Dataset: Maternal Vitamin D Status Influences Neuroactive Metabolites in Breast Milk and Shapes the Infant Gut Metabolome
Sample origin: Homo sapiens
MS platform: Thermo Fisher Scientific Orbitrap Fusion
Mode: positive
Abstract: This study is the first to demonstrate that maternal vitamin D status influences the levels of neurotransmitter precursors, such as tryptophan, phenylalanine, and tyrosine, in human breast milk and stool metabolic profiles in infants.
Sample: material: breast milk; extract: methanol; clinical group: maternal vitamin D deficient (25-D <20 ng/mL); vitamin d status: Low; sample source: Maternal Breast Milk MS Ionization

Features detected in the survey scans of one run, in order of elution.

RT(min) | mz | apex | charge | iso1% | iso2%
19.14 | 223.096 | 4.3e4 | - | - | -
19.14 | 371.263 | 1.5e4 | - | - | -
19.15 | 331.248 | 5.8e4 | 1 | 20 | -
19.15 | 313.237 | 4.4e4 | 1 | 22 | -
19.15 | 198.185 | 2.5e4 | - | - | -
19.15 | 368.019 | 1.4e4 | - | - | -
19.16 | 295.227 | 3.0e4 | - | - | -
19.18 | 143.981 | 1.8e4 | - | - | -
19.18 | 371.329 | 7.3e4 | - | - | -
19.18 | 589.321 | 1.8e4 | 1 | 33 | -
19.18 | 371.367 | 1.7e4 | - | - | -
19.24 | 372.304 | 2.0e4 | - | - | -
19.25 | 371.369 | 1.2e4 | - | - | -
19.27 | 371.401 | 1.1e4 | - | - | -
19.29 | 369.319 | 1.1e4 | - | - | -
19.32 | 309.170 | 1.5e4 | - | - | -
19.34 | 112.520 | 1.3e4 | - | - | -
19.37 | 167.999 | 2.0e4 | - | - | -
19.37 | 251.201 | 3.1e4 | 1 | 27 | -
19.37 | 371.227 | 1.8e4 | - | - | -
19.37 | 371.279 | 1.2e4 | - | - | -
19.37 | 488.242 | 1.2e4 | - | - | -
19.40 | 372.304 | 1.9e4 | - | - | -
19.40 | 249.185 | 1.7e4 | - | - | -
19.42 | 371.301 | 7.3e4 | - | - | -
19.46 | 179.143 | 1.3e4 | - | - | -
19.46 | 179.107 | 4.5e4 | - | - | -
19.50 | 201.976 | 1.6e4 | - | - | -
19.51 | 333.167 | 1.2e4 | - | - | -
19.58 | 252.123 | 4.2e4 | - | - | -
19.59 | 371.301 | 7.5e4 | 1 | 26 | -
19.60 | 233.992 | 2.2e4 | - | - | -
19.60 | 232.994 | 2.1e4 | - | - | -
19.60 | 473.927 | 1.8e4 | - | - | -
19.61 | 251.000 | 8.5e4 | 1 | 9 | 65
19.61 | 174.992 | 1.5e4 | - | - | -
19.61 | 234.991 | 1.4e4 | - | - | -
19.62 | 372.066 | 5.1e4 | 1 | 16 | 89
19.62 | 376.060 | 1.7e4 | - | - | -
19.62 | 471.930 | 1.5e4 | - | - | -
